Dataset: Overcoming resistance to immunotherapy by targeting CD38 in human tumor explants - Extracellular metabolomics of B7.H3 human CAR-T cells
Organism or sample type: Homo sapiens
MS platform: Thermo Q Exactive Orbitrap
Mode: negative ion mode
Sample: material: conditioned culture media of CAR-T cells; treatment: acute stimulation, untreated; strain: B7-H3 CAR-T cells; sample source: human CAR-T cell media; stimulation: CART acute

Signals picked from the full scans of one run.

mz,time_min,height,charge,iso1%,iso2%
496.862,10.73,1.1e6,-,-,-
110.024,10.73,7.9e5,-,-,-
326.988,10.73,6.8e5,-,-,-
175.946,10.73,6.4e5,-,-,-
192.066,10.73,2.2e5,-,-,-
140.976,10.75,1.3e6,-,-,-
441.080,10.75,1.3e6,-,-,-
539.055,10.75,9.3e5,-,-,-
394.846,10.75,8.9e5,-,-,-
412.869,10.75,8.4e5,-,-,-
135.045,10.75,7.3e5,-,-,-
202.932,10.75,6.8e5,-,-,-
134.943,10.75,6.0e5,-,-,-
255.912,10.75,5.8e5,-,-,-
684.833,10.75,5.7e5,-,-,-
88.040,10.75,5.7e5,-,-,-
156.936,10.75,5.0e5,-,-,-
538.818,10.75,4.6e5,-,-,-
618.786,10.75,4.5e5,-,-,-
172.025,10.75,4.4e5,-,-,-
637.034,10.75,4.0e5,-,-,-
227.114,10.75,3.3e5,-,-,-
276.885,10.75,3.2e5,-,-,-
296.894,10.75,2.9e5,-,-,-
238.899,10.75,2.9e5,-,-,-
495.866,10.75,2.8e5,-,-,-
181.071,10.75,2.8e5,-,-,-
220.942,10.75,2.5e5,-,-,-
298.858,10.75,2.4e5,-,-,-
438.853,10.75,2.3e5,-,-,-
201.935,10.75,2.3e5,-,-,-
610.801,10.77,2.5e6,-,-,-
488.876,10.77,2.2e6,-,-,-
198.917,10.77,1.8e6,-,-,-
132.946,10.77,1.6e6,-,-,-
314.879,10.77,1.6e6,-,-,-
586.854,10.77,1.2e6,-,-,-
397.889,10.77,9.0e5,-,-,-
732.723,10.77,8.4e5,-,-,-
330.879,10.77,7.1e5,-,-,-
652.756,10.77,7.0e5,-,-,-
474.812,10.77,5.9e5,-,-,-
300.909,10.77,5.1e5,-,-,-
108.045,10.77,4.9e5,-,-,-
634.746,10.77,4.3e5,-,-,-
360.876,10.77,4.1e5,-,-,-
122.966,10.77,4.1e5,-,-,-
296.869,10.77,3.8e5,-,-,-
139.980,10.77,3.8e5,-,-,-
308.057,10.77,3.3e5,-,-,-
554.779,10.77,3.1e5,-,-,-
358.887,10.77,2.9e5,-,-,-
156.077,10.77,2.6e5,-,-,-
194.956,10.79,1.2e6,-,-,-
356.999,10.79,9.1e5,-,-,-
132.030,10.79,6.8e5,-,-,-
96.958,10.79,5.5e5,-,-,-
232.902,10.79,5.4e5,-,-,-
256.910,10.79,5.3e5,-,-,-
436.827,10.79,4.7e5,-,-,-
782.810,10.79,4.1e5,-,-,-
176.950,10.79,3.2e5,-,-,-
176.872,10.79,3.1e5,-,-,-
572.789,10.79,2.9e5,-,-,-
256.917,10.79,2.6e5,-,-,-
716.764,10.79,2.4e5,-,-,-
136.962,10.81,5.1e5,-,-,-
96.979,10.81,4.1e5,-,-,-
280.909,10.81,2.9e5,-,-,-
135.945,10.83,1.5e6,-,-,-
234.913,10.83,5.5e5,-,-,-
252.924,10.83,4.9e5,-,-,-
608.835,10.83,4.5e5,-,-,-
236.041,10.83,3.4e5,-,-,-
205.035,10.83,2.6e5,-,-,-
96.973,10.85,1.6e6,-,-,-
311.037,10.85,1.3e6,-,-,-
274.980,10.85,1.0e6,-,-,-
426.057,10.85,8.5e5,-,-,-
118.951,10.85,8.1e5,-,-,-
333.059,10.85,7.5e5,-,-,-
127.003,10.85,6.2e5,-,-,-
137.940,10.85,6.0e5,-,-,-
193.035,10.85,5.2e5,-,-,-
200.943,10.85,3.6e5,-,-,-
178.007,10.85,3.4e5,-,-,-
371.025,10.85,3.2e5,-,-,-
261.025,10.85,2.8e5,-,-,-
407.083,10.85,2.5e5,-,-,-
154.014,10.85,2.4e5,-,-,-
730.760,10.85,2.2e5,-,-,-
277.032,10.87,2.5e6,-,-,-
376.020,10.87,2.0e6,-,-,-
106.022,10.87,8.2e5,-,-,-
142.014,10.87,3.1e5,-,-,-
230.991,10.87,3.1e5,-,-,-
318.015,10.88,1.4e6,-,-,-
179.047,10.88,5.7e5,-,-,-
131.046,10.88,5.5e5,-,-,-
159.030,10.88,5.2e5,-,-,-
632.782,10.88,4.0e5,-,-,-
219.175,10.88,3.7e5,-,-,-
275.021,10.90,2.6e6,1,10,-
394.031,10.90,1.5e6,-,-,-
332.030,10.90,9.4e5,-,-,-
274.024,10.90,7.6e5,-,-,-
350.041,10.90,7.5e5,-,-,-
362.005,10.90,7.2e5,-,-,-
215.032,10.90,6.5e5,-,-,-
305.032,10.90,6.3e5,-,-,-
221.060,10.90,6.2e5,-,-,-
365.016,10.90,4.9e5,-,-,-
247.026,10.90,3.9e5,-,-,-
189.004,10.90,3.7e5,-,-,-
225.061,10.90,2.5e5,-,-,-
304.035,10.90,2.4e5,-,-,-
349.021,10.92,2.4e6,1,12,-
279.071,10.92,1.5e6,-,-,-
299.014,10.92,1.0e6,-,-,-
238.976,10.92,9.4e5,-,-,-
141.019,10.92,8.6e5,-,-,-
429.024,10.92,8.1e5,-,-,-
441.068,10.92,8.1e5,-,-,-
302.051,10.92,7.9e5,-,-,-
312.977,10.92,7.3e5,-,-,-
281.970,10.92,7.2e5,-,-,-
534.803,10.92,7.1e5,-,-,-
380.943,10.92,6.4e5,-,-,-
348.025,10.92,5.7e5,-,-,-
458.852,10.92,5.6e5,-,-,-
532.841,10.92,4.8e5,-,-,-
425.074,10.92,3.8e5,-,-,-
410.953,10.92,3.4e5,-,-,-
509.058,10.92,3.2e5,-,-,-
630.820,10.92,3.1e5,-,-,-
316.954,10.92,2.9e5,-,-,-
237.980,10.92,2.7e5,-,-,-
278.036,10.92,2.4e5,-,-,-
440.072,10.92,2.4e5,-,-,-
728.796,10.92,2.2e5,-,-,-
364.056,10.94,1.5e6,-,-,-
321.063,10.94,8.7e5,-,-,-
200.986,10.94,7.8e5,-,-,-
162.049,10.94,6.2e5,-,-,-
285.018,10.94,5.9e5,-,-,-
381.048,10.94,4.6e5,-,-,-
201.038,10.94,4.2e5,-,-,-
434.864,10.94,3.7e5,-,-,-
321.026,10.94,3.6e5,-,-,-
259.045,10.94,3.4e5,-,-,-
351.073,10.94,2.6e5,-,-,-
187.024,10.94,2.6e5,-,-,-
236.987,10.94,2.5e5,-,-,-
313.996,10.94,2.3e5,-,-,-
203.000,10.94,2.2e5,-,-,-
140.983,10.96,1.2e6,-,-,-
379.068,10.96,1.2e6,-,-,-
196.894,10.96,1.1e6,-,-,-
170.993,10.96,7.9e5,-,-,-
323.061,10.96,7.0e5,-,-,-
205.052,10.96,4.7e5,-,-,-
461.057,10.96,4.6e5,-,-,-
336.886,10.96,3.3e5,-,-,-
360.944,10.96,3.3e5,-,-,-
511.110,10.96,2.9e5,-,-,-
298.926,10.96,2.7e5,-,-,-
261.061,10.96,2.6e5,-,-,-
396.903,10.96,2.4e5,-,-,-
454.838,10.96,2.4e5,-,-,-
177.040,10.96,2.3e5,-,-,-
221.012,10.96,2.3e5,-,-,-
397.079,10.98,1.1e6,-,-,-
469.203,10.98,6.9e5,1,24,-
727.066,10.98,3.5e5,-,-,-
369.031,10.98,3.1e5,-,-,-
293.051,10.98,3.0e5,-,-,-
387.010,10.98,2.7e5,-,-,-
378.072,10.98,2.6e5,-,-,-
396.083,10.98,2.4e5,-,-,-
261.007,11.00,1.6e6,1,9,-
289.032,11.00,1.3e6,-,-,-
142.998,11.00,5.7e5,-,-,-
316.937,11.00,5.3e5,-,-,-
283.029,11.00,3.5e5,-,-,-
230.996,11.00,3.0e5,-,-,-
229.035,11.00,2.5e5,-,-,-
124.988,11.00,2.4e5,-,-,-
629.089,11.02,1.4e6,1,16,-
330.952,11.02,4.4e5,-,-,-
284.040,11.02,3.6e5,-,-,-
749.050,11.02,2.9e5,-,-,-
467.084,11.02,2.8e5,-,-,-
531.110,11.04,2.2e6,1,15,-
245.030,11.04,1.0e6,-,-,-
185.009,11.04,8.8e5,-,-,-
367.068,11.04,4.9e5,-,-,-
651.071,11.04,4.7e5,-,-,-
117.036,11.04,3.4e5,-,-,-
281.051,11.04,2.6e5,-,-,-
395.063,11.06,1.4e6,1,13,-
